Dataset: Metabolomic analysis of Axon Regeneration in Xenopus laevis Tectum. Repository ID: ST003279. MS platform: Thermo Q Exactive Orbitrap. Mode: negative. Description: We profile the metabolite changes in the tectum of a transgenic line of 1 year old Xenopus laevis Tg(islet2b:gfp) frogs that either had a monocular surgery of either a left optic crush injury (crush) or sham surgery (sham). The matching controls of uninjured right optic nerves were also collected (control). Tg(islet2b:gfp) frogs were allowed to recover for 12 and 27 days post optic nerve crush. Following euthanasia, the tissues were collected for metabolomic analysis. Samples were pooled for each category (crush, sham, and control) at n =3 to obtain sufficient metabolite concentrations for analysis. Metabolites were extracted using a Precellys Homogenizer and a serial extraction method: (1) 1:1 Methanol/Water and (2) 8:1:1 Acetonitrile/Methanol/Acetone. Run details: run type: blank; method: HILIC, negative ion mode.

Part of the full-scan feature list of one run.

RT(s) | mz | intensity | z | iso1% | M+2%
724 | 189.8576 | 2.1e4 | - | - | -
724 | 136.8621 | 1.8e4 | - | - | -
724 | 190.9280 | 1.8e4 | - | - | -
724 | 166.8325 | 1.5e4 | - | - | -
724 | 180.9725 | 1.5e4 | - | - | -
724 | 257.8193 | 1.4e4 | - | - | -
724 | 255.8222 | 1.3e4 | - | - | -
724 | 161.8417 | 1.3e4 | - | - | -
724 | 174.9554 | 1.2e4 | - | - | -
724 | 172.8672 | 1.1e4 | - | - | -
724 | 163.8388 | 1.1e4 | - | - | -
724 | 286.0812 | 1.1e4 | 1 | 14 | -
724 | 180.8990 | 1.0e4 | - | - | -
724 | 128.9586 | 9.8e3 | - | - | -
724 | 127.0003 | 9.2e3 | - | - | -
724 | 158.9902 | 8.0e3 | - | - | -
724 | 155.8733 | 7.6e3 | - | - | -
724 | 119.0339 | 7.2e3 | - | - | -
724 | 136.8610 | 6.5e3 | - | - | -
724 | 200.1189 | 6.3e3 | 1 | 10 | -
724 | 148.0065 | 5.6e3 | - | - | -
724 | 221.8522 | 5.5e3 | - | - | -
724 | 186.1031 | 5.4e3 | - | - | -
724 | 214.1347 | 5.3e3 | - | - | -
724 | 381.1604 | 5.3e3 | - | - | -
724 | 186.8830 | 5.0e3 | - | - | -
724 | 259.8164 | 5.0e3 | - | - | -
724 | 194.9148 | 4.7e3 | - | - | -
724 | 244.9854 | 4.3e3 | - | - | -
724 | 146.9377 | 4.3e3 | - | - | -
724 | 194.9882 | 4.2e3 | - | - | -
724 | 164.9265 | 4.0e3 | - | - | -
724 | 262.9763 | 3.9e3 | - | - | -
724 | 173.0844 | 3.6e3 | - | - | -
724 | 165.8359 | 3.6e3 | - | - | -
724 | 218.9595 | 3.6e3 | - | - | -
724 | 189.9310 | 3.4e3 | - | - | -
724 | 190.8940 | 3.4e3 | - | - | -
724 | 140.9118 | 3.3e3 | - | - | -
724 | 162.8346 | 3.3e3 | - | - | -
724 | 196.8109 | 3.2e3 | - | - | -
724 | 344.9793 | 3.2e3 | - | - | -
724 | 170.9435 | 2.9e3 | - | - | -
724 | 129.9748 | 2.9e3 | - | - | -
724 | 150.9407 | 2.6e3 | - | - | -
724 | 119.9459 | 2.4e3 | - | - | -
724 | 236.0959 | 2.3e3 | - | - | -
724 | 206.0125 | 2.2e3 | - | - | -
724 | 330.9639 | 2.2e3 | - | - | -
724 | 162.9021 | 2.1e3 | - | - | -
724 | 200.8050 | 2.1e3 | - | - | -
724 | 284.0811 | 2.0e3 | - | - | -
724 | 166.9148 | 2.0e3 | - | - | -
724 | 203.9469 | 1.9e3 | - | - | -
724 | 140.9851 | 1.8e3 | - | - | -
724 | 203.7987 | 1.8e3 | - | - | -
724 | 146.9650 | 1.7e3 | - | - | -
724 | 172.9406 | 1.7e3 | - | - | -
724 | 135.0749 | 1.7e3 | - | - | -
724 | 250.1117 | 1.7e3 | - | - | -
724 | 231.0709 | 1.7e3 | - | - | -
724 | 262.9030 | 1.6e3 | - | - | -
724 | 421.2272 | 1.6e3 | - | - | -
724 | 206.7890 | 1.6e3 | - | - | -
724 | 128.9319 | 1.6e3 | - | - | -
724 | 210.8235 | 1.5e3 | - | - | -
724 | 305.9636 | 1.5e3 | - | - | -
724 | 202.9871 | 1.5e3 | - | - | -
724 | 384.9358 | 1.4e3 | - | - | -
724 | 154.8977 | 1.3e3 | - | - | -
724 | 169.9281 | 1.3e3 | - | - | -
724 | 164.8991 | 1.2e3 | - | - | -
724 | 177.8441 | 1.2e3 | - | - | -
724 | 277.1308 | 1.1e3 | - | - | -
724 | 232.9147 | 1.1e3 | - | - | -
724 | 87.7176 | 1.1e3 | - | - | -
724 | 179.8410 | 1.1e3 | - | - | -
724 | 91.8758 | 1.1e3 | - | - | -
724 | 230.0072 | 1.0e3 | - | - | -
724 | 208.7862 | 8.9e2 | - | - | -
724 | 789.4778 | 8.6e2 | - | - | -
724 | 265.1482 | 8.5e2 | - | - | -
724 | 306.9195 | 8.4e2 | - | - | -
724 | 256.8221 | 8.1e2 | - | - | -
724 | 221.8004 | 7.9e2 | - | - | -
724 | 311.1691 | 7.7e2 | - | - | -
724 | 223.7983 | 7.6e2 | - | - | -
724 | 142.8957 | 7.0e2 | - | - | -
724 | 164.8389 | 5.4e2 | - | - | -
724 | 153.9913 | 4.8e2 | - | - | -
724 | 70.9448 | 4.2e2 | - | - | -
727 | 82.9706 | 1.1e4 | - | - | -
727 | 68.9944 | 1.5e3 | - | - | -
728 | 107.9927 | 4.7e3 | - | - | -
728 | 294.9824 | 1.3e3 | - | - | -
730 | 298.0966 | 2.3e3 | - | - | -
730 | 260.1407 | 1.0e3 | - | - | -
730 | 193.9179 | 8.1e2 | - | - | -
730 | 345.1837 | 7.9e2 | - | - | -
730 | 339.2333 | 6.9e2 | - | - | -
730 | 178.8798 | 5.4e2 | - | - | -
731 | 168.9118 | 1.5e3 | - | - | -
731 | 391.1893 | 1.5e3 | - | - | -
731 | 293.0895 | 6.7e2 | - | - | -
733 | 92.0058 | 2.0e4 | - | - | -
733 | 82.9707 | 1.6e4 | - | - | -
733 | 187.8607 | 1.4e4 | - | - | -
733 | 93.0067 | 5.8e3 | - | - | -
733 | 94.9893 | 4.5e3 | - | - | -
733 | 92.9268 | 3.5e3 | - | - | -
733 | 94.9239 | 2.2e3 | - | - | -
733 | 88.0028 | 1.5e3 | - | - | -
733 | 96.9588 | 1.1e3 | - | - | -
733 | 263.9577 | 6.6e2 | - | - | -
733 | 324.1698 | 3.4e2 | - | - | -
734 | 162.9816 | 2.3e3 | - | - | -
734 | 87.7238 | 1.0e3 | - | - | -
734 | 386.0749 | 5.7e2 | - | - | -
736 | 190.8940 | 2.5e3 | - | - | -
736 | 209.0040 | 5.2e2 | - | - | -
736 | 178.9036 | 5.0e2 | - | - | -
737 | 248.9606 | 5.8e3 | - | - | -
737 | 191.8546 | 4.5e3 | - | - | -
737 | 146.9378 | 4.4e3 | - | - | -
737 | 126.8800 | 3.6e3 | - | - | -
737 | 316.9482 | 2.5e3 | - | - | -
737 | 136.9089 | 2.0e3 | - | - | -
737 | 158.9778 | 1.8e3 | - | - | -
737 | 157.8702 | 1.7e3 | - | - | -
737 | 174.8643 | 1.5e3 | - | - | -
737 | 204.7911 | 1.4e3 | - | - | -
737 | 257.0467 | 9.2e2 | - | - | -
737 | 334.9026 | 8.1e2 | - | - | -
737 | 145.0497 | 7.9e2 | - | - | -
737 | 243.7552 | 5.6e2 | - | - | -
737 | 207.9182 | 4.6e2 | - | - | -
739 | 190.9279 | 2.2e4 | - | - | -
739 | 170.8702 | 2.0e4 | - | - | -
739 | 204.9437 | 1.4e4 | - | - | -
739 | 180.8990 | 1.2e4 | - | - | -
739 | 193.8151 | 1.1e4 | - | - | -
739 | 184.8859 | 7.2e3 | - | - | -
739 | 186.1031 | 5.7e3 | 1 | 10 | -
739 | 258.9161 | 4.9e3 | - | - | -
739 | 140.9118 | 3.6e3 | - | - | -
739 | 123.9010 | 3.4e3 | - | - | -
739 | 182.8961 | 3.4e3 | - | - | -
739 | 203.9468 | 2.8e3 | - | - | -
739 | 128.8771 | 2.5e3 | - | - | -
739 | 439.6845 | 2.4e3 | - | - | -
739 | 270.0654 | 2.1e3 | - | - | -
739 | 169.8732 | 2.1e3 | - | - | -
739 | 383.1574 | 2.0e3 | - | - | -
739 | 196.9119 | 2.0e3 | - | - | -
739 | 206.9442 | 1.8e3 | - | - | -
739 | 232.1090 | 1.7e3 | - | - | -
739 | 215.1381 | 1.1e3 | - | - | -
739 | 263.1152 | 1.1e3 | - | - | -
739 | 238.8582 | 1.0e3 | - | - | -
739 | 87.7250 | 9.6e2 | - | - | -
739 | 121.9430 | 8.8e2 | - | - | -
739 | 789.5087 | 8.6e2 | - | - | -
739 | 239.7604 | 8.1e2 | - | - | -
739 | 163.8461 | 6.3e2 | - | - | -
739 | 197.8893 | 6.2e2 | - | - | -
741 | 80.9736 | 2.1e4 | - | - | -
741 | 87.7252 | 9.1e2 | - | - | -
741 | 87.7257 | 6.6e2 | - | - | -
744 | 134.8937 | 1.1e3 | - | - | -
744 | 240.0046 | 1.1e3 | - | - | -
746 | 789.5241 | 5.3e2 | - | - | -
746 | 87.7245 | 5.1e2 | - | - | -
747 | 187.8604 | 1.4e4 | - | - | -
747 | 180.8989 | 3.7e3 | - | - | -
751 | 215.8683 | 6.1e2 | - | - | -
754 | 312.9732 | 5.3e2 | - | - | -
755 | 219.8550 | 2.1e4 | - | - | -
755 | 205.8393 | 2.0e4 | - | - | -
755 | 163.8387 | 2.0e4 | - | - | -
755 | 180.9724 | 1.9e4 | - | - | -
755 | 204.9437 | 1.5e4 | - | - | -
755 | 136.8610 | 1.5e4 | - | - | -
755 | 128.9586 | 1.4e4 | - | - | -
755 | 180.8990 | 1.4e4 | - | - | -
755 | 172.8672 | 1.3e4 | - | - | -
755 | 102.9556 | 1.3e4 | - | - | -
755 | 119.0339 | 1.1e4 | - | - | -
755 | 381.1604 | 1.1e4 | - | - | -
755 | 174.9554 | 1.0e4 | - | - | -
755 | 127.0002 | 1.0e4 | - | - | -
755 | 155.8733 | 9.4e3 | - | - | -
755 | 184.8859 | 8.8e3 | - | - | -
755 | 200.1188 | 8.5e3 | - | - | -
755 | 92.9268 | 8.3e3 | - | - | -
755 | 248.9605 | 8.3e3 | - | - | -
755 | 107.9927 | 8.0e3 | - | - | -
755 | 214.1346 | 7.3e3 | - | - | -
755 | 148.0065 | 6.8e3 | - | - | -
755 | 259.8164 | 6.5e3 | - | - | -
755 | 159.8443 | 6.0e3 | - | - | -
755 | 123.9010 | 5.9e3 | - | - | -
755 | 186.8830 | 5.7e3 | - | - | -
755 | 223.8493 | 5.6e3 | - | - | -
755 | 194.9148 | 5.5e3 | - | - | -
755 | 94.9238 | 5.3e3 | - | - | -
755 | 188.9712 | 5.1e3 | - | - | -
755 | 203.7987 | 4.9e3 | - | - | -
755 | 140.9118 | 4.8e3 | - | - | -
755 | 94.9893 | 4.8e3 | - | - | -
755 | 179.9021 | 4.3e3 | - | - | -
755 | 182.8961 | 4.2e3 | - | - | -
755 | 203.9468 | 4.1e3 | - | - | -
755 | 170.9435 | 3.9e3 | - | - | -
755 | 129.9748 | 3.8e3 | - | - | -
755 | 146.9377 | 3.8e3 | - | - | -
755 | 169.8732 | 3.7e3 | - | - | -
755 | 262.9763 | 3.5e3 | - | - | -
755 | 258.9162 | 3.4e3 | - | - | -
755 | 157.8716 | 3.4e3 | - | - | -
755 | 305.9635 | 3.2e3 | - | - | -
755 | 441.6816 | 3.2e3 | - | - | -
755 | 439.6844 | 3.1e3 | - | - | -
755 | 105.9593 | 2.9e3 | - | - | -
755 | 125.8991 | 2.8e3 | - | - | -
755 | 248.8871 | 2.8e3 | - | - | -
755 | 222.0800 | 2.8e3 | - | - | -
755 | 171.8704 | 2.8e3 | - | - | -
755 | 206.9442 | 2.7e3 | - | - | -
755 | 196.9464 | 2.7e3 | - | - | -
755 | 126.9349 | 2.7e3 | - | - | -
755 | 179.8412 | 2.6e3 | - | - | -
755 | 88.0028 | 2.6e3 | - | - | -
755 | 130.9556 | 2.5e3 | - | - | -
755 | 157.8622 | 2.3e3 | - | - | -
755 | 238.8582 | 2.2e3 | - | - | -
755 | 174.8642 | 2.0e3 | - | - | -
755 | 106.0215 | 2.0e3 | - | - | -
755 | 241.7579 | 2.0e3 | - | - | -
755 | 128.9319 | 2.0e3 | - | - | -
755 | 135.0748 | 2.0e3 | - | - | -
755 | 272.9318 | 1.8e3 | - | - | -
755 | 307.9610 | 1.8e3 | - | - | -
755 | 256.9195 | 1.8e3 | - | - | -
755 | 188.9326 | 1.6e3 | - | - | -
755 | 96.9864 | 1.6e3 | - | - | -
755 | 118.9297 | 1.6e3 | - | - | -
755 | 210.8235 | 1.5e3 | - | - | -
755 | 203.8440 | 1.2e3 | - | - | -
755 | 161.8491 | 1.1e3 | - | - | -
755 | 209.0614 | 1.1e3 | - | - | -
755 | 142.8957 | 1.0e3 | - | - | -
755 | 238.0930 | 9.6e2 | - | - | -
755 | 187.1065 | 7.7e2 | - | - | -
755 | 120.9267 | 7.4e2 | - | - | -
755 | 87.7257 | 7.2e2 | - | - | -
755 | 87.7246 | 7.2e2 | - | - | -
755 | 87.7267 | 6.8e2 | - | - | -
755 | 169.8331 | 6.0e2 | - | - | -
755 | 138.0187 | 5.8e2 | - | - | -
757 | 789.5346 | 7.3e2 | - | - | -
759 | 187.8613 | 3.9e3 | - | - | -
760 | 190.8940 | 2.3e3 | - | - | -
760 | 168.9119 | 1.7e3 | - | - | -
760 | 87.7258 | 7.7e2 | - | - | -
762 | 134.8936 | 2.1e3 | - | - | -
763 | 345.1837 | 4.2e2 | - | - | -
768 | 158.8459 | 2.1e4 | - | - | -
768 | 189.8576 | 1.3e4 | - | - | -
768 | 166.8324 | 9.3e3 | - | - | -
768 | 170.8701 | 9.2e3 | - | - | -
768 | 126.8800 | 2.1e3 | - | - | -
772 | 87.7313 | 7.3e2 | - | - | -
772 | 87.7323 | 7.0e2 | - | - | -
776 | 193.8151 | 1.7e4 | - | - | -
776 | 127.0002 | 7.8e3 | - | - | -
776 | 190.8940 | 2.9e3 | - | - | -
776 | 138.8592 | 2.8e3 | - | - | -
776 | 182.0219 | 2.2e3 | - | - | -
776 | 179.8411 | 1.6e3 | - | - | -
776 | 167.8357 | 1.2e3 | - | - | -
776 | 155.8648 | 1.2e3 | - | - | -
776 | 91.8757 | 6.3e2 | - | - | -
776 | 145.9488 | 4.5e2 | - | - | -
778 | 134.8648 | 2.1e4 | - | - | -
778 | 84.9499 | 1.8e4 | - | - | -
778 | 92.9268 | 5.9e3 | - | - | -
778 | 94.9239 | 3.9e3 | - | - | -
782 | 127.0002 | 1.8e4 | - | - | -
782 | 170.8701 | 1.7e4 | - | - | -
782 | 163.8387 | 1.7e4 | - | - | -
782 | 136.8610 | 1.4e4 | - | - | -
782 | 180.8990 | 1.2e4 | - | - | -
782 | 204.9437 | 1.2e4 | - | - | -
782 | 172.8672 | 1.1e4 | - | - | -
782 | 184.8859 | 8.3e3 | - | - | -
782 | 155.8733 | 6.7e3 | - | - | -
782 | 135.9700 | 6.4e3 | - | - | -
782 | 174.9554 | 6.3e3 | - | - | -
782 | 203.9468 | 6.2e3 | - | - | -
782 | 179.9021 | 5.5e3 | - | - | -
782 | 186.8830 | 5.5e3 | - | - | -
782 | 194.9881 | 5.0e3 | - | - | -
782 | 194.9148 | 4.5e3 | - | - | -
782 | 126.8800 | 3.7e3 | - | - | -
782 | 162.8414 | 3.6e3 | - | - | -
782 | 218.9595 | 3.4e3 | - | - | -
782 | 182.8961 | 3.0e3 | - | - | -
782 | 146.9377 | 2.8e3 | - | - | -
782 | 206.9441 | 2.7e3 | - | - | -
782 | 157.8717 | 2.7e3 | - | - | -
782 | 157.8622 | 2.5e3 | - | - | -
782 | 128.8770 | 2.3e3 | - | - | -
782 | 154.8977 | 2.3e3 | - | - | -
782 | 193.9179 | 2.2e3 | - | - | -
782 | 305.9634 | 2.2e3 | - | - | -
782 | 197.8013 | 2.1e3 | - | - | -
782 | 223.7983 | 2.1e3 | - | - | -
782 | 196.9119 | 2.0e3 | - | - | -
782 | 258.9163 | 2.0e3 | - | - | -
782 | 195.8152 | 1.8e3 | - | - | -
782 | 195.8047 | 1.8e3 | - | - | -
782 | 174.8643 | 1.7e3 | - | - | -
782 | 248.8871 | 1.7e3 | - | - | -
782 | 182.8994 | 1.6e3 | - | - | -
782 | 257.9191 | 1.5e3 | - | - | -
782 | 237.8613 | 1.4e3 | - | - | -
782 | 238.8582 | 1.3e3 | - | - | -
782 | 272.9319 | 1.3e3 | - | - | -
782 | 144.9060 | 1.3e3 | - | - | -
782 | 480.9547 | 1.2e3 | - | - | -
782 | 246.1248 | 1.1e3 | - | - | -
782 | 168.8747 | 1.1e3 | - | - | -
782 | 145.9408 | 1.1e3 | - | - | -
782 | 412.9671 | 1.1e3 | - | - | -
782 | 220.9600 | 1.0e3 | - | - | -
782 | 206.8398 | 8.2e2 | - | - | -
782 | 195.9150 | 7.8e2 | - | - | -
782 | 154.8799 | 7.5e2 | - | - | -
782 | 87.7209 | 6.9e2 | - | - | -
782 | 249.0994 | 6.3e2 | - | - | -
784 | 87.7231 | 5.8e2 | - | - | -
786 | 102.9556 | 1.8e4 | - | - | -
786 | 92.9268 | 1.6e4 | - | - | -
786 | 128.9586 | 1.3e4 | - | - | -
786 | 93.0067 | 1.2e4 | - | - | -
786 | 94.9239 | 9.5e3 | - | - | -
786 | 107.9927 | 7.1e3 | - | - | -
786 | 94.9893 | 5.8e3 | - | - | -
786 | 191.8546 | 3.4e3 | - | - | -
786 | 192.9284 | 2.7e3 | - | - | -
786 | 185.8651 | 2.3e3 | - | - | -
786 | 221.8001 | 1.8e3 | - | - | -
786 | 208.9396 | 1.4e3 | - | - | -
786 | 142.8957 | 1.4e3 | - | - | -
786 | 158.9778 | 1.2e3 | - | - | -
786 | 166.9236 | 1.1e3 | - | - | -
786 | 241.7578 | 1.0e3 | - | - | -
786 | 156.8947 | 9.3e2 | - | - | -
786 | 239.7603 | 8.8e2 | - | - | -
786 | 265.1482 | 8.2e2 | - | - | -
787 | 258.0467 | 1.7e4 | - | - | -
787 | 135.9700 | 5.5e3 | - | - | -
787 | 140.9118 | 4.8e3 | - | - | -
787 | 166.9148 | 4.4e3 | - | - | -
787 | 153.8678 | 3.9e3 | - | - | -
787 | 168.9118 | 2.6e3 | - | - | -
787 | 162.9021 | 1.6e3 | - | - | -
787 | 240.0046 | 1.4e3 | - | - | -
787 | 169.9281 | 8.6e2 | - | - | -
787 | 789.4687 | 7.7e2 | - | - | -
787 | 87.7187 | 6.2e2 | - | - | -
789 | 220.7974 | 6.4e2 | - | - | -
791 | 187.8605 | 1.8e4 | - | - | -
791 | 259.8164 | 1.5e4 | - | - | -
791 | 248.9606 | 1.3e4 | - | - | -
791 | 128.9586 | 1.3e4 | - | - | -
791 | 190.9280 | 6.4e3 | - | - | -
791 | 316.9481 | 5.6e3 | - | - | -
791 | 262.9763 | 5.5e3 | - | - | -
791 | 203.7987 | 5.5e3 | - | - | -
791 | 129.9748 | 4.2e3 | - | - | -
791 | 330.9639 | 4.1e3 | - | - | -
791 | 416.6087 | 4.1e3 | - | - | -
791 | 418.6057 | 3.9e3 | - | - | -
791 | 196.9465 | 3.6e3 | - | - | -
791 | 332.9222 | 2.6e3 | - | - | -
791 | 398.9514 | 2.2e3 | - | - | -
791 | 306.9194 | 1.4e3 | - | - | -
791 | 142.9743 | 1.0e3 | - | - | -
791 | 140.9852 | 1.0e3 | - | - | -
791 | 254.9058 | 8.5e2 | - | - | -
791 | 209.8267 | 7.0e2 | - | - | -
791 | 220.8563 | 7.0e2 | - | - | -
791 | 227.8324 | 6.3e2 | - | - | -
792 | 94.9893 | 5.9e3 | - | - | -
792 | 120.0373 | 7.2e2 | - | - | -
792 | 993.3644 | 5.6e2 | - | - | -
794 | 91.0254 | 1.5e3 | - | - | -
794 | 789.5156 | 1.0e3 | - | - | -
794 | 789.5408 | 6.6e2 | - | - | -
